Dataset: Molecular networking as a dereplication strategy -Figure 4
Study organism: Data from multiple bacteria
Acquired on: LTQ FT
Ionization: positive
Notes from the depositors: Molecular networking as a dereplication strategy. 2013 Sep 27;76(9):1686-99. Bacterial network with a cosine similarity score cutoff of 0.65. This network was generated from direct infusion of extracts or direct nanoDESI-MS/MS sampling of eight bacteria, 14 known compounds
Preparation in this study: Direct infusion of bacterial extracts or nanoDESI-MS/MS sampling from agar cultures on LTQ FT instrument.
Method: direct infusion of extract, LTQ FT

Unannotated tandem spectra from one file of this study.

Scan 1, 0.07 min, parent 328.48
Ion m/z: 313.08, 312.14, 310.22, 311.18, 314.14, 291.67, 300.16, 301.14, 294.23, 271.14, 272.14
Relative: 999, 200, 185, 147, 129, 94, 82, 52, 38, 33, 32

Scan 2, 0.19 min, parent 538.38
Ion m/z: 519.27, 280.08, 520.25, 281.08, 409.15, 450.27, 262.05
Relative: 999, 525, 287, 78, 55, 46, 41

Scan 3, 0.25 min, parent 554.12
Ion m/z: 535.19, 536.18, 425.05, 295.97, 426.18
Relative: 999, 210, 209, 69, 35

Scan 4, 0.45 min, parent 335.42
Ion m/z: 290.14, 320.06, 299.73, 290.96, 321.14, 298.95, 317.19, 308.24, 318.19, 251.13, 323.13, 300.44, 291.65, 279.09, 307.10
Relative: 999, 558, 405, 377, 255, 198, 123, 104, 85, 61, 58, 56, 55, 47, 46

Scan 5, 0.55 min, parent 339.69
Ion m/z: 322.17, 324.14, 304.20, 325.10, 321.14, 142.74, 323.14, 269.13, 255.09, 308.13, 307.10, 283.13, 310.13, 330.13
Relative: 999, 563, 425, 118, 83, 72, 51, 47, 43, 40, 40, 39, 33, 31

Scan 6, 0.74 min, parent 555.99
Ion m/z: 537.25, 298.07, 538.22, 427.09, 280.00, 515.22, 525.32
Relative: 999, 283, 181, 128, 63, 43, 32

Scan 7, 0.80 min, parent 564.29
Ion m/z: 545.25, 435.16, 546.26, 306.09, 280.07, 409.14, 436.18, 476.28, 307.12
Relative: 999, 302, 287, 286, 211, 130, 63, 46, 40

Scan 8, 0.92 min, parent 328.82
Ion m/z: 313.14, 312.13, 311.16, 310.20, 291.99, 314.15, 296.24, 283.17, 300.24, 283.92, 257.14
Relative: 999, 265, 201, 117, 107, 88, 39, 36, 36, 30, 30

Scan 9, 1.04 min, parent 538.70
Ion m/z: 520.24, 281.09, 280.08, 521.24, 410.16, 451.26
Relative: 999, 250, 241, 88, 44, 44

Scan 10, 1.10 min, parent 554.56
Ion m/z: 535.19, 536.20, 425.10, 296.03, 426.08
Relative: 999, 313, 270, 77, 61

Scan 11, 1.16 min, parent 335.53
Ion m/z: 290.15, 320.05, 321.18, 291.04, 299.80, 317.24, 318.15, 308.23, 251.14, 319.19, 307.09, 298.54, 299.05, 278.14, 305.41
Relative: 999, 991, 587, 530, 514, 248, 173, 154, 113, 83, 78, 69, 62, 48, 43

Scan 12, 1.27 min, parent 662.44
Ion m/z: 348.23, 644.35, 645.36, 643.30, 629.42, 646.45, 434.18, 349.22, 533.23, 630.46, 499.19, 631.32, 618.23, 510.23
Relative: 999, 762, 274, 268, 247, 206, 203, 150, 110, 102, 101, 68, 57, 57

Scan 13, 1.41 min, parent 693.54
Ion m/z: 674.36, 675.36, 377.35, 378.28, 649.23, 663.18, 662.24, 395.27, 602.27, 632.27, 648.31, 434.68, 611.23, 515.14, 537.41, 530.18, 531.18
Relative: 999, 895, 640, 625, 383, 251, 193, 129, 127, 123, 99, 81, 73, 71, 70, 40, 36

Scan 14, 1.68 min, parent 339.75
Ion m/z: 324.12, 322.19, 304.19, 325.17, 321.09, 307.15, 323.13, 310.22, 254.07, 308.14, 269.11, 255.19, 241.19, 253.09, 268.18, 142.79, 330.05, 267.18, 283.06
Relative: 999, 903, 401, 156, 117, 100, 81, 70, 70, 69, 67, 61, 45, 42, 42, 41, 36, 32, 30

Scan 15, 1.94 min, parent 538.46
Ion m/z: 519.32, 280.10, 520.27, 281.10, 409.17, 450.28, 262.09
Relative: 999, 465, 234, 62, 57, 38, 38

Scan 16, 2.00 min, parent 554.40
Ion m/z: 535.18, 536.20, 425.09, 295.94, 426.10
Relative: 999, 255, 227, 99, 32

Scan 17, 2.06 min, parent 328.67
Ion m/z: 313.11, 312.09, 311.17, 310.15, 314.22, 291.82, 283.87, 300.20, 255.11, 296.25, 301.15, 167.00, 257.08, 294.14, 256.08, 283.10
Relative: 999, 271, 224, 172, 97, 77, 50, 46, 44, 43, 41, 40, 39, 38, 33, 32

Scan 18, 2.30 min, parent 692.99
Ion m/z: 377.23, 673.43, 434.47, 649.15, 674.37, 395.35, 675.24, 632.26, 662.26, 530.03, 610.83, 601.95, 520.78, 378.27, 353.13, 677.35, 512.18, 359.46, 603.05, 435.23, 531.04, 663.31, 272.60
Relative: 999, 635, 569, 439, 402, 341, 292, 209, 198, 194, 175, 171, 102, 95, 85, 70, 64, 56, 47, 44, 39, 38, 37

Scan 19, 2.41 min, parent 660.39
Ion m/z: 642.27, 641.37, 629.19, 644.42, 630.24, 645.27, 627.41, 497.32, 615.36, 531.18
Relative: 999, 699, 476, 259, 258, 170, 125, 110, 51, 50

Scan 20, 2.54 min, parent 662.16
Ion m/z: 644.37, 348.21, 643.37, 629.44, 631.23, 434.15, 646.36, 618.27, 645.41, 499.36, 349.15, 617.45
Relative: 999, 856, 635, 266, 214, 190, 180, 174, 171, 97, 93, 31

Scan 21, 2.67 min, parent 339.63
Ion m/z: 324.12, 322.18, 304.20, 325.14, 308.17, 307.20, 323.13, 321.04, 310.15, 269.20, 254.14, 268.08, 312.22, 255.21, 283.27, 267.08, 175.03, 227.19
Relative: 999, 754, 261, 224, 103, 94, 79, 78, 72, 62, 57, 46, 41, 39, 35, 34, 34, 32

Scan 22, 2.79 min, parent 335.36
Ion m/z: 290.10, 299.82, 320.17, 290.73, 298.79, 291.34, 321.16, 317.15, 326.38, 308.26, 297.92, 305.05, 307.14, 323.10, 251.17, 279.17
Relative: 999, 517, 472, 322, 257, 180, 164, 162, 74, 60, 46, 36, 36, 34, 32, 31

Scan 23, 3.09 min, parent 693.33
Ion m/z: 649.17, 674.28, 675.24, 662.27, 530.25, 632.23, 434.88, 529.19, 663.29, 531.37, 512.26, 611.31, 377.28, 648.23, 378.27, 677.59, 515.28, 602.28, 562.91, 633.19, 353.22, 603.22, 510.23
Relative: 999, 576, 449, 328, 307, 244, 203, 134, 121, 108, 108, 93, 92, 65, 63, 63, 62, 57, 56, 51, 35, 34, 30

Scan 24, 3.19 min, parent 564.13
Ion m/z: 545.26, 435.17, 546.25, 306.10, 280.09, 409.17, 436.19, 476.29, 307.13
Relative: 999, 328, 303, 285, 211, 133, 63, 48, 45

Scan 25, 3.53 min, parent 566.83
Ion m/z: 548.30, 309.08, 308.11, 280.08, 438.18, 281.07, 410.16, 437.24, 479.23, 549.31
Relative: 999, 144, 137, 118, 109, 107, 51, 48, 46, 37

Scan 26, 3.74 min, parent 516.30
Ion m/z: 240.05, 497.18, 498.18, 276.05, 241.04, 258.03, 469.17, 487.20, 345.07, 387.11, 277.04, 470.15
Relative: 999, 533, 246, 232, 177, 79, 78, 72, 55, 47, 45, 44

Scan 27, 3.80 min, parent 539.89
Ion m/z: 521.26, 281.08, 282.06, 280.08, 515.18, 503.22, 522.28, 411.14, 519.27, 452.24, 524.34
Relative: 999, 193, 168, 161, 81, 69, 68, 41, 38, 36, 33

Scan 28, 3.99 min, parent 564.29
Ion m/z: 545.27, 435.16, 546.27, 306.10, 280.08, 409.14, 436.18, 307.10, 476.25, 281.07, 544.76
Relative: 999, 329, 300, 284, 216, 136, 67, 43, 43, 32, 31

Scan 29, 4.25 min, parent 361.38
Ion m/z: 343.07, 351.68, 344.20, 279.61, 352.22, 330.95, 285.99, 246.01, 280.12, 317.06, 315.58, 277.21, 249.60, 271.99, 270.97, 333.01, 285.07, 184.99, 314.81, 325.02, 349.04, 322.33, 129.04, 230.08, 288.90, 345.53, 117.96, 147.11
Relative: 999, 436, 296, 262, 210, 193, 169, 145, 144, 133, 124, 117, 98, 97, 94, 85, 80, 70, 69, 66, 55, 48, 46, 45, 44, 43, 42, 38

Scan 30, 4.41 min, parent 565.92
Ion m/z: 547.28, 308.10, 280.09, 548.28, 437.19, 409.13, 478.29, 309.12
Relative: 999, 268, 227, 218, 215, 103, 51, 34

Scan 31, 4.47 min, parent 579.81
Ion m/z: 561.19, 451.10, 425.08, 562.23, 322.16
Relative: 999, 609, 275, 117, 43

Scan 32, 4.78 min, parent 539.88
Ion m/z: 521.23, 281.07, 280.05, 282.05, 503.19, 515.19, 522.18, 519.30, 452.37, 411.11
Relative: 999, 191, 153, 145, 56, 51, 48, 38, 34, 32

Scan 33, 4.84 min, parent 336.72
Ion m/z: 299.76, 291.10, 321.07, 318.09, 319.15, 285.85, 306.13, 322.19, 291.97, 327.18, 253.13, 308.18, 252.07, 277.02, 294.22, 309.13, 320.12, 327.71, 279.99, 293.13, 217.14, 300.43, 263.94, 265.04, 324.11, 278.18, 309.91, 255.13
Relative: 999, 629, 556, 555, 404, 175, 158, 156, 145, 127, 126, 126, 112, 105, 98, 95, 74, 64, 59, 59, 58, 55, 51, 50, 47, 46, 36, 34

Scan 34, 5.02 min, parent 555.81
Ion m/z: 537.22, 298.05, 538.19, 427.09, 525.21, 280.08, 535.16, 426.13, 509.17, 546.24
Relative: 999, 226, 140, 123, 72, 63, 38, 32, 31, 30

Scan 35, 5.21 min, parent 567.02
Ion m/z: 548.29, 309.09, 308.10, 281.08, 280.09, 549.26, 438.19, 479.36
Relative: 999, 163, 122, 101, 99, 62, 51, 40

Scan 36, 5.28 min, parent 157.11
Ion m/z: 112.83, 110.84, 146.77, 128.85, 74.85, 111.82, 138.95, 71.91, 130.89, 70.83, 73.95, 129.91, 88.90, 127.46, 96.81, 56.86, 84.95, 97.83, 98.87, 139.97
Relative: 999, 927, 519, 503, 437, 289, 246, 187, 145, 124, 104, 80, 79, 71, 69, 60, 52, 40, 36, 34

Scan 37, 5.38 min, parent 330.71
Ion m/z: 312.04, 312.98, 315.09, 322.65, 321.16, 200.97, 302.05, 286.05, 314.23, 288.11, 303.07, 241.08, 321.70, 217.03, 285.12, 315.97, 287.09, 323.46, 263.11, 211.08, 216.00, 199.05, 270.06, 294.09, 258.00, 277.09, 237.09, 284.18
Relative: 999, 817, 263, 259, 238, 229, 199, 157, 142, 138, 133, 129, 129, 126, 116, 114, 111, 105, 102, 95, 89, 70, 70, 67, 54, 50, 49, 43

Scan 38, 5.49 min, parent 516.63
Ion m/z: 498.22, 240.07, 241.05, 434.46, 497.24, 276.09, 277.15, 353.35, 470.19, 425.78, 488.16, 499.24, 387.12, 506.70, 258.05, 345.12, 388.22, 435.18, 354.08, 480.23, 346.10, 259.15, 485.56, 344.08, 411.26
Relative: 999, 934, 715, 241, 148, 140, 135, 132, 122, 115, 113, 94, 89, 87, 85, 81, 75, 69, 68, 55, 48, 48, 40, 38, 36

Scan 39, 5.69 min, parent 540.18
Ion m/z: 521.27, 281.09, 282.05, 280.06, 522.26, 503.24, 515.18, 452.33, 519.25, 411.11
Relative: 999, 185, 164, 146, 59, 43, 41, 39, 38, 31

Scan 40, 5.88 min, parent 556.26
Ion m/z: 537.21, 298.05, 538.27, 427.12, 280.17, 509.00, 525.31
Relative: 999, 217, 198, 153, 43, 34, 33

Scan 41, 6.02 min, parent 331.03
Ion m/z: 313.17, 312.15, 315.12, 314.13, 286.10, 321.89, 322.64, 288.14, 302.85, 321.21, 211.10, 217.10, 287.08, 263.18, 255.60, 323.20, 241.10, 316.00, 302.18, 285.13, 237.19, 271.18, 270.09, 128.91, 295.23, 294.68, 200.96, 309.23
Relative: 999, 740, 261, 259, 241, 195, 193, 187, 175, 169, 153, 148, 139, 126, 125, 123, 119, 119, 108, 99, 65, 62, 61, 57, 53, 47, 47, 46

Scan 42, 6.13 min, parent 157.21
Ion m/z: 112.82, 110.83, 74.84, 128.83, 146.79, 111.86, 138.99, 130.86, 71.92, 73.96, 129.84, 70.83, 88.97, 96.83, 56.82, 127.54, 136.08, 97.82, 139.99
Relative: 999, 834, 402, 379, 377, 281, 195, 158, 123, 120, 106, 103, 58, 54, 54, 49, 35, 33, 30

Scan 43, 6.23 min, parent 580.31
Ion m/z: 561.23, 451.12, 425.09, 562.23, 452.13, 322.09, 426.19
Relative: 999, 709, 305, 287, 105, 49, 45

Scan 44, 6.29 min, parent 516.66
Ion m/z: 498.14, 240.07, 241.07, 434.65, 353.35, 499.01, 425.64, 344.96, 276.03, 506.69, 470.19, 277.16, 488.30, 388.21, 435.17, 434.04, 426.37, 485.54, 480.17, 354.22, 344.10, 472.24, 258.01, 486.34, 387.26, 259.16, 346.10, 401.26
Relative: 999, 722, 638, 385, 297, 189, 153, 151, 144, 127, 121, 121, 115, 96, 85, 82, 77, 69, 67, 66, 60, 55, 55, 55, 55, 50, 41, 41

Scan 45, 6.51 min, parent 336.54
Ion m/z: 299.49, 290.62, 291.19, 318.14, 300.06, 321.14, 306.01, 118.00, 319.16, 326.65, 300.58, 291.80, 290.07, 308.04, 320.63, 327.39, 285.79, 276.01, 277.14, 255.02, 264.12, 292.39, 294.01, 322.24, 252.14, 246.10, 279.13, 309.15
Relative: 999, 857, 828, 655, 487, 454, 358, 328, 293, 293, 286, 248, 231, 217, 217, 177, 171, 139, 129, 105, 104, 104, 98, 94, 88, 71, 63, 59

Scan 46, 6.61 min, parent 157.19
Ion m/z: 112.83, 110.86, 74.86, 128.82, 146.76, 111.85, 138.93, 130.85, 71.90, 70.85, 73.95, 129.90, 127.34, 88.97, 56.86, 96.74, 97.82, 84.95, 98.93, 135.98, 115.81
Relative: 999, 886, 423, 344, 342, 291, 204, 155, 148, 125, 113, 105, 94, 77, 65, 64, 49, 44, 40, 34, 31

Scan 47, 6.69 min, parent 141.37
Ion m/z: 74.84, 96.94, 73.95, 130.89, 122.95, 112.93, 95.96, 114.86
Relative: 999, 274, 255, 161, 141, 70, 52, 37

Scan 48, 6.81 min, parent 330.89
Ion m/z: 313.05, 312.03, 286.09, 315.11, 321.98, 321.21, 322.71, 314.10, 288.12, 217.09, 287.09, 211.09, 200.96, 285.12, 302.18, 303.18, 295.04, 241.04, 270.13, 215.96, 316.15, 199.05, 129.01, 263.18, 323.27, 294.09, 301.14, 197.95
Relative: 999, 965, 277, 264, 258, 226, 218, 209, 186, 166, 163, 155, 155, 152, 135, 109, 100, 100, 96, 94, 90, 85, 67, 60, 54, 52, 39, 39

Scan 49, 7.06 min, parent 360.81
Ion m/z: 342.12, 351.15, 343.09, 351.81, 330.17, 279.60, 344.15, 213.04, 332.14, 260.19, 330.82, 174.93, 246.90, 277.10, 271.04, 315.02, 345.19, 300.19, 317.06, 229.05, 280.17, 287.90, 278.82, 270.14, 316.18, 227.05, 289.03, 271.97
Relative: 999, 614, 501, 392, 342, 186, 140, 98, 84, 82, 80, 76, 68, 67, 67, 60, 59, 59, 56, 55, 54, 54, 53, 52, 51, 50, 50, 49

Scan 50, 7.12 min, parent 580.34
Ion m/z: 561.22, 451.10, 425.11, 562.23, 452.11, 426.13, 322.08, 296.01
Relative: 999, 634, 283, 250, 108, 47, 46, 30

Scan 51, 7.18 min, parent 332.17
Ion m/z: 314.00, 315.18, 288.17, 230.96, 322.92, 200.00, 287.19, 285.90, 304.00, 217.96, 257.23, 228.95
Relative: 999, 674, 130, 115, 109, 102, 102, 90, 75, 67, 58, 55
